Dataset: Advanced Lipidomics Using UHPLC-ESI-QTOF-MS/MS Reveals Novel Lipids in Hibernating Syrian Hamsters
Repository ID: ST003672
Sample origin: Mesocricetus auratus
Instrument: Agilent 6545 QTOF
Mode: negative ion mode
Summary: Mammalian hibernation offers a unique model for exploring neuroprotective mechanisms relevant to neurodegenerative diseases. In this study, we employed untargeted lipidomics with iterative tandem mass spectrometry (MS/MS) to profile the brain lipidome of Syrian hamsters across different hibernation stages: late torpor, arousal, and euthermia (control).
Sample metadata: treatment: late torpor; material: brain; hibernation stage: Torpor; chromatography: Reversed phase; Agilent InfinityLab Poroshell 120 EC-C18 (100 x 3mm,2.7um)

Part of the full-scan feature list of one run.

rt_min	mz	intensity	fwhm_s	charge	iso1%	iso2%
0.71	439.050	9.6e2	2	-	-	-
0.71	149.987	8.8e2	2	-	-	-
0.71	377.135	7.8e2	2	-	-	-
0.71	202.035	7.4e2	3	-	-	-
0.71	246.990	7.1e2	2	-	-	-
0.71	207.029	7.0e2	5	-	-	-
0.72	169.062	4.3e3	2	-	-	-
0.72	290.088	4.1e3	2	-	-	-
0.72	260.078	4.0e3	2	-	-	-
0.72	114.020	3.8e3	2	-	-	-
0.72	129.020	3.3e3	2	-	-	-
0.72	178.017	3.1e3	2	-	-	-
0.72	131.035	3.0e3	2	-	-	-
0.72	155.046	3.0e3	2	-	-	-
0.72	301.065	2.9e3	2	-	-	-
0.72	220.046	2.8e3	2	-	-	-
0.72	198.988	2.6e3	2	-	-	-
0.72	101.072	2.6e3	2	-	-	-
0.72	218.994	2.6e3	2	-	-	-
0.72	283.067	2.6e3	2	-	-	-
0.72	245.042	2.5e3	2	-	-	-
0.72	152.002	2.5e3	2	-	-	-
0.72	200.056	2.4e3	3	-	-	-
0.72	126.019	2.4e3	2	-	-	-
0.72	170.046	2.3e3	2	-	-	-
0.72	147.029	2.2e3	2	-	-	-
0.72	156.030	2.1e3	3	-	-	-
0.72	374.221	2.0e3	3	-	-	-
0.72	225.986	2.0e3	2	-	-	-
0.72	189.041	2.0e3	2	-	-	-
0.72	287.050	1.8e3	1	-	-	-
0.72	144.030	1.7e3	3	-	-	-
0.72	359.045	1.6e3	2	-	-	-
0.72	139.007	1.6e3	2	-	-	-
0.72	230.103	1.5e3	2	-	-	-
0.72	175.024	1.5e3	3	-	-	-
0.72	309.023	1.4e3	2	-	-	-
0.72	160.062	1.4e3	2	-	-	-
0.72	142.051	1.3e3	3	-	-	-
0.72	196.027	1.3e3	2	-	-	-
0.72	204.003	1.2e3	2	-	-	-
0.72	250.057	1.2e3	2	-	-	-
0.72	191.056	1.1e3	3	-	-	-
0.72	201.113	1.1e3	4	-	-	-
0.72	274.105	1.0e3	2	-	-	-
0.72	487.305	1.0e3	3	-	-	-
0.72	161.007	1.0e3	2	-	-	-
0.72	181.992	1.0e3	4	-	-	-
0.72	396.054	9.8e2	2	-	-	-
0.72	133.992	9.2e2	2	-	-	-
0.72	230.067	8.8e2	2	-	-	-
0.72	1049.035	8.7e2	2	-	-	-
0.72	180.858	7.8e2	2	-	-	-
0.72	376.218	7.8e2	3	-	-	-
0.72	159.067	7.8e2	4	-	-	-
0.72	109.040	7.6e2	5	-	-	-
0.72	162.024	7.5e2	2	-	-	-
0.72	100.077	7.4e2	2	-	-	-
0.72	222.044	6.9e2	3	-	-	-
0.72	255.123	6.9e2	2	-	-	-
0.73	168.027	4.1e3	3	-	-	-
0.73	195.050	3.2e3	2	-	-	-
0.73	1010.025	3.2e3	3	1	27	-
0.73	158.938	2.8e3	1	-	-	-
0.73	259.021	1.8e3	2	-	-	-
0.73	156.066	1.5e3	3	-	-	-
0.73	100.041	1.4e3	4	-	-	-
0.73	293.043	1.4e3	1	-	-	-
0.73	182.045	1.2e3	4	-	-	-
0.73	221.045	1.1e3	4	-	-	-
0.73	214.049	1.1e3	2	-	-	-
0.73	231.098	1.1e3	3	-	-	-
0.73	215.128	1.0e3	3	-	-	-
0.73	138.056	1.0e3	4	-	-	-
0.73	204.051	9.7e2	2	-	-	-
0.73	171.066	9.1e2	2	-	-	-
0.73	110.025	8.1e2	2	-	-	-
0.73	111.045	6.7e2	4	-	-	-
0.73	193.051	6.5e2	2	-	-	-
0.73	162.894	4.1e3	2	-	-	-
0.73	160.896	3.5e3	2	-	-	-
0.73	181.965	3.2e3	2	-	-	-
0.73	163.040	3.2e3	3	-	-	-
0.73	126.003	2.4e3	3	-	-	-
0.73	377.084	2.1e3	2	-	-	-
0.73	503.013	1.6e3	1	-	-	-
0.73	186.113	9.7e2	3	-	-	-
0.73	103.039	6.8e2	3	-	-	-
0.74	172.025	3.9e3	3	-	-	-
0.74	239.076	2.6e3	3	-	-	-
0.74	170.944	2.5e3	1	-	-	-
0.74	232.046	2.5e3	2	-	-	-
0.74	253.091	2.3e3	2	-	-	-
0.74	222.938	2.1e3	1	-	-	-
0.74	188.020	1.9e3	2	-	-	-
0.74	215.033	1.7e3	2	-	-	-
0.74	130.992	1.6e3	6	-	-	-
0.74	180.989	1.3e3	3	-	-	-
0.74	185.994	1.2e3	4	-	-	-
0.74	372.969	1.1e3	2	-	-	-
0.74	149.045	1.1e3	4	-	-	-
0.75	113.024	4.2e3	3	-	-	-
0.75	222.134	3.7e3	2	-	-	-
0.75	1083.982	3.6e3	3	1	25	-
0.75	212.065	3.6e3	2	-	-	-
0.75	1085.893	3.4e3	3	1	23	19
0.75	146.983	2.7e3	2	-	-	-
0.75	243.062	2.4e3	5	-	-	-
0.75	269.086	2.3e3	2	-	-	-
0.75	108.902	1.8e3	2	-	-	-
0.75	209.066	1.8e3	2	-	-	-
0.75	222.098	1.7e3	2	-	-	-
0.75	184.059	1.4e3	2	-	-	-
0.75	342.957	1.2e3	2	-	-	-
0.75	206.010	1.1e3	2	-	-	-
0.75	171.029	1.0e3	3	-	-	-
0.75	217.031	9.1e2	2	-	-	-
0.75	220.083	8.8e2	2	-	-	-
0.75	131.070	8.6e2	3	-	-	-
0.75	380.076	7.8e2	2	-	-	-
0.75	244.985	7.7e2	2	-	-	-
0.75	1062.018	7.2e2	3	-	-	-
0.75	242.076	7.0e2	3	-	-	-
0.75	299.095	6.6e2	2	-	-	-
0.76	118.051	4.3e3	2	-	-	-
0.76	367.105	3.5e3	1	-	-	-
0.76	451.328	2.7e3	2	1	36	-
0.76	230.986	1.7e3	4	-	-	-
0.76	223.021	1.5e3	4	-	-	-
0.76	280.981	1.4e3	5	-	-	-
0.76	183.004	1.4e3	2	-	-	-
0.76	139.984	1.1e3	3	-	-	-
0.76	340.959	9.0e2	2	-	-	-
0.76	502.145	6.9e2	2	-	-	-
0.76	500.149	6.7e2	2	-	-	-
0.77	169.086	1.5e3	4	-	-	-
0.77	171.102	1.4e3	7	-	-	-
0.77	233.051	1.1e3	2	-	-	-
0.77	122.026	8.6e2	8	-	-	-
0.78	242.176	3.2e3	5	-	-	-
0.78	114.024	3.2e3	2	-	-	-
0.78	207.048	2.8e3	2	-	-	-
0.78	117.036	2.6e3	2	-	-	-
0.78	183.025	2.4e3	2	-	-	-
0.78	247.059	1.9e3	3	-	-	-
0.78	164.039	1.5e3	3	-	-	-
0.78	273.056	1.5e3	1	-	-	-
0.78	116.071	1.5e3	3	-	-	-
0.78	118.036	1.4e3	2	-	-	-
0.78	272.061	1.3e3	2	-	-	-
0.78	105.053	1.3e3	3	-	-	-
0.78	101.003	1.3e3	3	-	-	-
0.78	177.038	7.7e2	4	-	-	-
0.78	153.018	4.2e3	3	-	-	-
0.78	351.980	3.8e3	2	-	-	-
0.78	336.006	3.8e3	2	-	-	-
0.78	229.028	2.9e3	2	-	-	-
0.78	350.983	2.7e3	2	-	-	-
0.78	352.977	2.4e3	2	-	-	-
0.78	219.030	2.3e3	2	-	-	-
0.78	178.016	1.8e3	3	-	-	-
0.78	256.044	1.4e3	1	-	-	-
0.78	289.033	1.3e3	1	-	-	-
0.78	260.972	1.3e3	3	-	-	-
0.78	303.045	1.2e3	3	-	-	-
0.78	259.976	1.0e3	2	-	-	-
0.78	197.058	9.5e2	2	-	-	-
0.78	302.048	9.4e2	2	-	-	-
0.78	204.988	9.4e2	3	-	-	-
0.78	211.036	9.1e2	4	-	-	-
0.78	1004.014	8.2e2	3	-	-	-
0.78	235.040	8.1e2	3	-	-	-
0.78	324.986	7.9e2	2	-	-	-
0.78	196.060	7.6e2	4	-	-	-
0.78	417.125	7.1e2	2	-	-	-
0.79	177.013	4.3e3	2	-	-	-
0.79	130.087	3.8e3	4	1	11	-
0.79	244.001	3.4e3	2	-	-	-
0.79	199.020	3.3e3	2	-	-	-
0.79	244.997	3.2e3	2	-	-	-
0.79	159.011	3.1e3	2	-	-	-
0.79	176.017	2.9e3	2	-	-	-
0.79	158.014	2.8e3	2	-	-	-
0.79	248.016	2.7e3	2	-	-	-
0.79	266.002	2.5e3	2	-	-	-
0.79	224.020	2.5e3	2	-	-	-
0.79	266.999	2.5e3	2	-	-	-
0.79	335.009	2.1e3	2	-	-	-
0.79	326.982	1.9e3	2	-	-	-
0.79	1008.005	1.8e3	3	1	21	-
0.79	243.003	1.8e3	3	-	-	-
0.79	337.003	1.8e3	2	-	-	-
0.79	247.018	1.8e3	2	-	-	-
0.79	228.032	1.4e3	2	-	-	-
0.79	311.007	1.4e3	2	-	-	-
0.79	313.003	1.3e3	2	-	-	-
0.79	325.984	1.3e3	3	-	-	-
0.79	327.980	1.3e3	2	-	-	-
0.79	312.007	1.3e3	2	-	-	-
0.79	282.973	1.3e3	3	-	-	-
0.79	273.012	1.3e3	2	-	-	-
0.79	310.010	1.2e3	3	-	-	-
0.79	175.020	1.1e3	3	-	-	-
0.79	305.978	1.1e3	2	-	-	-
0.79	257.041	9.6e2	2	-	-	-
0.79	198.023	9.5e2	2	-	-	-
0.79	334.013	9.3e2	2	-	-	-
0.79	349.986	9.1e2	2	-	-	-
0.79	221.998	8.5e2	2	-	-	-
0.79	291.001	8.3e2	2	-	-	-
0.79	190.032	8.1e2	2	-	-	-
0.79	290.004	8.0e2	2	-	-	-
0.79	306.975	7.8e2	2	-	-	-
0.79	103.001	7.0e2	6	-	-	-
0.80	1005.013	1.4e3	5	-	-	-
0.80	236.972	1.2e3	3	-	-	-
0.80	191.029	1.1e3	2	-	-	-
0.80	219.004	9.7e2	3	-	-	-
0.80	289.006	9.2e2	3	-	-	-
0.80	237.978	9.1e2	3	-	-	-
0.80	242.005	9.0e2	3	-	-	-
0.80	206.990	8.3e2	3	-	-	-
0.80	182.991	7.8e2	3	-	-	-
0.80	241.005	7.6e2	2	-	-	-
0.80	304.979	6.9e2	2	-	-	-
0.81	196.000	2.8e3	2	-	-	-
0.81	173.997	2.6e3	3	-	-	-
0.81	220.997	2.1e3	3	-	-	-
0.81	164.071	1.7e3	4	-	-	-
0.81	211.974	1.3e3	2	-	-	-
0.81	238.975	1.1e3	3	-	-	-
0.81	113.008	9.8e2	3	-	-	-
0.81	258.975	9.7e2	2	-	-	-
0.81	214.974	9.0e2	2	-	-	-
0.81	235.975	8.9e2	2	-	-	-
0.81	257.977	7.8e2	2	-	-	-
0.81	205.993	7.3e2	2	-	-	-
0.82	180.066	3.6e3	2	1	12	-
0.82	148.040	2.7e3	2	-	-	-
0.82	144.046	1.4e3	3	-	-	-
0.82	192.973	1.4e3	3	-	-	-
0.82	190.972	1.1e3	5	-	-	-
0.82	172.040	8.9e2	2	-	-	-
0.82	126.058	8.5e2	5	-	-	-
0.83	253.082	1.8e3	3	-	-	-
0.83	198.995	1.2e3	5	-	-	-
0.83	144.973	9.3e2	7	-	-	-
0.83	101.967	2.8e3	5	-	-	-
0.83	121.029	2.8e3	3	-	-	-
0.83	239.067	2.5e3	3	-	-	-
0.83	102.965	2.2e3	4	-	-	-
0.83	160.011	1.9e3	5	-	-	-
0.83	173.118	1.2e3	3	-	-	-
0.84	132.030	3.1e3	12	-	-	-
0.84	135.044	2.6e3	2	-	-	-
0.84	193.004	2.0e3	5	-	-	-
0.84	172.002	1.6e3	7	-	-	-
0.84	207.982	1.5e3	6	-	-	-
0.84	270.208	9.1e2	2	-	-	-
0.84	177.056	8.7e2	3	-	-	-
0.85	208.978	3.4e3	4	-	-	-
0.85	172.998	3.2e3	8	-	-	-
0.85	193.088	2.5e3	2	-	-	-
0.85	187.976	1.6e3	5	-	-	-
0.85	192.008	1.1e3	7	-	-	-
0.85	163.021	6.7e2	5	-	-	-
0.86	219.102	1.6e3	3	-	-	-
0.86	150.999	1.3e3	9	-	-	-
0.86	149.061	6.5e2	3	-	-	-
0.87	151.039	4.4e3	2	-	-	-
0.87	368.059	3.2e3	3	-	-	-
0.87	214.145	2.2e3	3	-	-	-
0.87	168.103	1.4e3	2	-	-	-
0.87	352.065	1.0e3	2	-	-	-
0.87	537.344	9.8e2	18	-	-	-
0.87	333.077	7.2e2	6	-	-	-
0.87	105.019	6.7e2	6	-	-	-
0.88	188.973	2.7e3	6	-	-	-
0.88	223.027	1.9e3	4	-	-	-
0.88	187.134	1.2e3	3	-	-	-
0.88	166.977	9.7e2	5	-	-	-
0.88	108.021	1.6e3	3	-	-	-
0.88	165.979	1.5e3	4	-	-	-
0.88	165.040	6.8e2	8	-	-	-
0.88	368.975	6.7e2	4	-	-	-
0.89	293.175	3.9e3	3	1	20	-
0.89	424.259	6.9e2	19	-	-	-
0.90	153.092	7.1e2	2	-	-	-
0.91	165.056	1.0e3	5	-	-	-
0.91	227.067	8.4e2	5	-	-	-
0.91	529.129	6.6e2	4	-	-	-
0.92	197.059	8.6e2	3	-	-	-
0.93	317.081	9.8e2	2	-	-	-
0.93	152.035	8.2e2	4	-	-	-
0.96	297.046	1.4e3	4	-	-	-
0.98	277.181	3.8e3	3	1	21	-
0.98	157.123	4.3e3	2	-	-	-
0.98	249.149	1.9e3	3	1	21	-
0.98	313.237	7.2e2	3	-	-	-
1.00	115.004	2.1e3	25	-	-	-
1.01	409.107	2.4e3	6	1	29	-
1.03	241.057	7.4e2	4	-	-	-
1.03	169.972	6.6e2	2	-	-	-
1.03	240.060	1.0e3	3	-	-	-
1.05	236.015	7.8e2	21	-	-	-
1.08	329.046	1.4e3	3	-	-	-
1.08	271.227	6.9e2	10	-	-	-
1.10	269.212	1.2e3	19	-	-	-
1.10	154.062	9.5e2	7	-	-	-
1.11	171.138	1.5e3	4	-	-	-
1.12	343.227	3.1e3	6	-	-	-
1.12	223.023	7.8e2	4	-	-	-
1.13	194.082	7.5e2	6	-	-	-
1.13	401.239	8.7e2	9	-	-	-
1.13	263.165	6.9e2	3	-	-	-
1.14	289.087	2.3e3	3	-	-	-
1.14	344.231	7.2e2	6	-	-	-
1.17	319.228	2.8e3	12	1	31	-
1.19	169.973	9.3e2	3	-	-	-
1.23	289.087	2.0e3	5	1	31	-
1.23	299.026	1.1e3	5	-	-	-
1.24	285.181	2.6e3	209	-	-	-
1.24	188.959	1.0e3	14	-	-	-
1.24	359.046	9.4e2	3	-	-	-
1.25	301.022	6.5e2	5	-	-	-
1.26	297.153	1.8e3	6	1	20	-
1.28	208.098	1.3e3	3	-	-	-
1.30	373.045	7.1e2	3	-	-	-
1.35	173.104	6.6e2	40	-	-	-
1.36	297.243	3.0e3	3	-	-	-
1.36	295.227	1.5e3	5	1	27	-
1.36	169.980	7.8e2	3	-	-	-
1.37	223.021	1.0e3	10	-	-	-
1.38	239.067	7.7e2	39	-	-	-
1.40	309.173	3.3e3	3	1	23	-
1.41	299.258	7.3e2	13	-	-	-
1.41	191.019	6.5e2	51	-	-	-
1.44	311.168	4.5e3	9	1	23	12
1.44	223.026	1.5e3	3	-	-	-
1.47	319.228	1.3e3	5	1	33	-
1.48	250.144	8.4e2	3	-	-	-
1.49	169.979	8.4e2	4	-	-	-
1.50	353.200	2.0e3	3	-	-	-
1.50	343.226	7.5e2	5	-	-	-
1.51	102.974	8.2e2	8	-	-	-
1.54	397.225	9.6e2	4	1	31	-
1.54	666.059	7.0e2	7	-	-	-
1.60	282.957	1.6e3	74	-	-	-
1.60	200.953	7.5e2	79	-	-	-
1.62	169.980	7.1e2	7	-	-	-
1.63	217.003	3.2e3	185	-	-	-
1.63	568.268	2.7e3	4	1	38	-
1.63	158.938	1.1e3	5	-	-	-
1.63	364.960	1.0e3	70	-	-	-
1.66	619.288	1.0e3	4	1	44	-
1.66	299.025	7.9e2	3	-	-	-
1.67	225.185	2.7e3	4	-	-	-
1.67	373.044	1.8e3	4	-	-	-
1.67	226.189	8.4e2	3	-	-	-
1.67	374.046	7.6e2	3	-	-	-
1.68	123.969	2.0e3	93	-	-	-
1.69	433.316	1.1e3	9	-	-	-
1.70	325.184	4.4e3	11	1	25	7
1.70	555.273	9.7e2	4	-	-	-
1.71	431.301	1.7e3	7	1	26	-
1.71	226.943	8.8e2	32	-	-	-
1.73	293.179	2.6e3	4	1	19	-
1.74	446.963	1.0e3	55	-	-	-
1.74	528.965	7.1e2	66	-	-	-
1.76	213.186	2.8e3	4	1	14	-
1.78	410.985	9.5e2	61	-	-	-
1.85	178.973	7.4e2	6	-	-	-
1.88	271.227	8.3e2	7	-	-	-
1.88	468.944	8.1e2	11	-	-	-
1.90	180.940	1.4e3	36	-	-	-
1.91	124.966	1.8e3	72	-	-	-
1.93	169.983	7.9e2	18	-	-	-
1.95	188.959	8.9e2	18	-	-	-
1.95	388.285	8.6e2	4	-	-	-
1.95	552.330	7.6e2	7	-	-	-
1.97	251.201	1.0e3	9	-	-	-
1.98	342.265	2.1e3	3	-	-	-
1.99	431.301	1.8e3	3	1	24	-
2.00	602.345	8.3e2	3	-	-	-
2.02	239.201	2.4e3	5	1	25	-
2.02	337.205	1.1e3	5	-	-	-
2.02	433.317	9.6e2	3	-	-	-
2.02	450.262	8.9e2	3	-	-	-
2.03	524.278	4.5e3	4	1	31	-
2.03	571.288	1.1e3	3	1	34	-
2.03	606.280	6.9e2	4	-	-	-
2.05	169.973	7.1e2	9	-	-	-
2.08	301.217	4.0e3	4	1	24	-
2.08	626.346	2.1e3	4	1	35	-
2.08	169.984	8.0e2	15	-	-	-
2.09	500.278	3.5e3	4	1	32	-
2.10	582.281	6.9e2	4	1	50	-
2.13	144.974	6.5e2	10	-	-	-
2.13	246.981	8.3e2	75	-	-	-
2.14	602.346	3.0e3	4	1	39	-
